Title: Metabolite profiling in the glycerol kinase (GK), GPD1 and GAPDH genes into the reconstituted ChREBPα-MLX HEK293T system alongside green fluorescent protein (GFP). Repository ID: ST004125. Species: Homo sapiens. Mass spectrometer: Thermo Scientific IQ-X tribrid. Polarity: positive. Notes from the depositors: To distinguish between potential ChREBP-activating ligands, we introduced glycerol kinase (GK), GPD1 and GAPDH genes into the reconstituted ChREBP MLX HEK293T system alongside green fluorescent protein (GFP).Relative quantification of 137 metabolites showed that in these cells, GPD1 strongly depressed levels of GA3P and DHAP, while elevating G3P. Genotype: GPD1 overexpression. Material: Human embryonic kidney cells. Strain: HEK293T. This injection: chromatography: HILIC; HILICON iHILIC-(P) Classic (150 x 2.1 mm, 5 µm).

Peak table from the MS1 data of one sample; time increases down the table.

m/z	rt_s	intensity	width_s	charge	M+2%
876.110	415	5.6e5	7	1	37
163.978	415	2.5e5	12	-	-
378.048	415	1.3e5	7	-	-
539.023	415	1.2e5	12	-	-
265.086	415	1.2e5	7	-	-
85.076	415	1.0e5	4	-	-
523.049	415	9.9e4	12	-	-
414.008	415	7.6e4	10	-	-
274.188	415	6.0e4	15	-	-
145.044	415	4.6e4	6	-	-
870.154	417	6.3e5	7	-	-
995.168	417	4.2e5	7	-	-
127.021	417	3.7e5	9	-	-
204.098	417	2.8e5	15	-	-
872.151	417	1.9e5	6	-	-
168.077	417	1.7e5	10	-	-
773.077	417	8.4e4	13	-	-
285.120	417	7.5e4	7	-	-
195.080	417	6.5e4	7	-	-
148.004	418	3.0e5	13	-	-
380.113	418	2.9e5	10	1	-
370.095	418	1.9e5	6	-	-
398.034	418	1.5e5	9	-	-
207.639	418	1.3e5	10	-	-
127.019	418	1.3e5	9	-	-
789.051	418	6.2e4	7	-	-
196.074	420	2.5e5	12	-	-
399.188	420	1.1e5	18	-	-
97.076	420	6.2e4	9	-	-
502.276	420	4.2e4	9	-	-
197.104	421	6.0e5	9	1	-
290.135	421	2.9e5	9	-	-
98.060	421	1.4e5	10	-	-
320.146	421	9.8e4	7	-	-
198.043	421	8.2e4	15	-	-
276.169	421	8.1e4	9	-	-
249.108	421	7.9e4	6	-	-
119.720	421	7.0e4	10	-	-
75.057	421	6.9e4	9	-	-
120.413	421	6.9e4	10	-	-
414.272	421	6.5e4	7	-	-
343.170	421	6.3e4	13	-	-
359.204	421	5.1e4	6	-	-
166.073	421	4.2e4	15	-	-
85.028	421	4.1e4	19	-	-
233.113	422	6.9e5	7	1	-
130.086	422	6.8e5	7	-	-
308.115	422	2.3e5	10	-	-
176.128	422	1.6e5	7	-	-
365.113	422	1.5e5	7	-	-
458.225	422	1.5e5	9	-	-
175.072	422	1.4e5	7	-	-
405.145	422	1.4e5	12	-	-
180.077	422	1.0e5	9	-	-
246.181	422	9.8e4	9	-	-
782.395	422	9.5e4	15	-	-
384.151	422	6.6e4	11	-	-
432.245	422	5.1e4	9	-	-
379.129	422	3.9e4	11	-	-
148.097	424	6.9e5	7	-	-
196.064	424	5.7e5	7	-	-
171.077	424	3.8e5	9	-	-
241.130	424	3.5e5	7	-	-
194.085	424	3.1e5	27	-	-
368.157	424	2.9e5	12	-	-
422.107	424	2.3e5	9	-	-
596.217	424	1.7e5	6	-	-
190.082	424	1.3e5	7	-	-
265.031	424	1.2e5	10	-	-
290.064	424	1.2e5	6	-	-
189.100	424	1.1e5	7	-	-
346.161	424	1.0e5	10	-	-
179.037	424	9.2e4	6	-	-
290.171	424	7.3e4	9	-	-
289.053	424	7.2e4	9	-	-
782.795	424	5.8e4	12	-	-
279.048	424	5.5e4	8	-	-
226.082	424	4.6e4	7	-	-
374.241	424	4.4e4	21	-	-
193.064	425	5.0e5	9	1	-
258.110	425	3.9e5	8	-	-
276.119	425	2.8e5	9	-	-
382.173	425	2.0e5	10	1	-
249.037	425	1.8e5	8	-	-
233.063	425	1.7e5	6	-	-
406.133	425	1.1e5	8	-	-
228.038	425	8.6e4	6	-	-
336.087	425	7.9e4	9	-	-
310.107	425	7.6e4	15	-	-
247.129	425	7.3e4	8	-	-
428.262	425	6.0e4	10	-	-
198.088	425	5.8e4	10	-	-
146.093	425	5.0e4	8	-	-
173.056	425	4.8e4	7	-	-
102.091	425	4.7e4	8	-	-
146.027	425	4.0e4	12	-	-
126.055	425	4.0e4	19	-	-
269.054	425	3.7e4	8	-	-
129.066	427	6.3e5	8	1	-
219.027	427	5.4e5	11	-	-
203.053	427	3.5e5	9	-	-
206.048	427	2.4e5	8	-	-
400.256	427	1.9e5	11	1	-
245.114	427	1.6e5	13	1	-
157.097	427	1.3e5	9	-	-
174.088	427	1.1e5	9	-	-
359.230	427	1.0e5	9	-	-
198.209	427	9.3e4	22	-	-
228.113	427	7.9e4	8	-	-
344.148	427	7.8e4	8	-	-
341.219	427	7.1e4	16	-	-
194.154	427	7.0e4	15	-	-
101.060	427	6.6e4	8	-	-
186.124	427	6.3e4	8	-	-
259.129	427	4.7e4	6	-	-
97.028	427	4.5e4	9	-	-
165.114	427	4.1e4	12	-	-
360.141	427	3.8e4	8	-	-
290.081	428	6.6e5	8	1	-
291.119	428	5.9e5	9	1	-
389.215	428	4.5e5	8	1	-
173.092	428	4.0e5	15	1	-
313.115	428	3.6e5	8	-	-
234.077	428	3.4e5	9	-	-
266.056	428	2.9e5	9	-	-
88.112	428	2.6e5	15	-	-
250.082	428	2.0e5	8	-	-
230.104	428	1.9e5	33	-	-
199.624	428	1.8e5	11	2	-
168.066	428	1.7e5	12	-	-
273.109	428	1.5e5	8	-	-
346.048	428	1.5e5	14	-	-
261.156	428	1.4e5	8	-	-
74.097	428	1.3e5	25	-	-
407.077	428	1.2e5	11	-	-
209.069	428	1.2e5	9	-	-
385.173	428	1.1e5	11	-	-
228.087	428	1.1e5	15	-	-
302.135	428	1.1e5	9	-	-
539.331	428	1.0e5	9	-	-
218.114	428	1.0e5	14	-	-
328.037	428	9.9e4	6	-	-
163.054	428	9.3e4	14	-	-
273.054	428	8.3e4	8	-	-
270.169	428	8.2e4	9	-	-
276.156	428	8.0e4	6	-	-
260.125	428	7.2e4	6	-	-
398.241	428	6.9e4	12	-	-
143.082	428	6.4e4	12	-	-
306.077	428	6.4e4	11	-	-
330.074	428	6.3e4	9	-	-
369.161	428	6.0e4	11	-	-
226.181	428	5.9e4	15	-	-
221.025	428	5.6e4	8	-	-
230.150	428	5.4e4	6	-	-
236.113	428	5.2e4	8	-	-
207.124	428	4.9e4	12	-	-
316.151	428	4.9e4	11	-	-
378.152	428	4.8e4	6	-	-
307.117	428	4.7e4	16	-	-
188.128	428	4.3e4	8	-	-
406.080	428	4.3e4	6	-	-
277.095	428	4.2e4	8	-	-
120.102	428	4.1e4	12	-	-
260.186	428	3.7e4	15	-	-
122.081	428	3.6e4	8	-	-
391.103	428	3.6e4	6	-	-
331.112	430	6.4e5	8	1	-
177.069	430	3.1e5	8	-	-
810.134	430	3.0e5	8	1	11
130.050	430	2.4e5	12	-	-
180.087	430	2.3e5	11	-	-
351.070	430	2.0e5	8	-	-
288.167	430	1.8e5	8	-	-
148.043	430	1.7e5	8	-	-
310.036	430	1.4e5	6	-	-
239.070	430	1.3e5	8	-	-
228.089	430	9.9e4	11	-	-
288.120	430	8.4e4	12	-	-
203.103	430	8.2e4	8	-	-
513.127	430	7.6e4	6	-	-
373.173	430	7.1e4	11	-	-
265.086	430	7.0e4	8	-	-
304.151	430	6.9e4	9	-	-
167.082	430	6.5e4	15	-	-
294.062	430	6.5e4	6	-	-
266.124	430	6.1e4	6	-	-
310.087	430	5.9e4	14	-	-
335.096	430	5.2e4	6	-	-
369.225	430	5.1e4	15	-	-
386.147	430	5.0e4	9	-	-
195.123	430	5.0e4	15	-	-
116.076	430	4.8e4	6	-	-
326.076	430	4.7e4	8	-	-
321.123	430	4.5e4	9	-	-
77.282	430	4.3e4	8	-	-
332.146	430	4.0e4	11	-	-
310.202	430	3.8e4	14	-	-
77.283	430	3.8e4	8	-	-
147.077	431	6.6e5	12	-	-
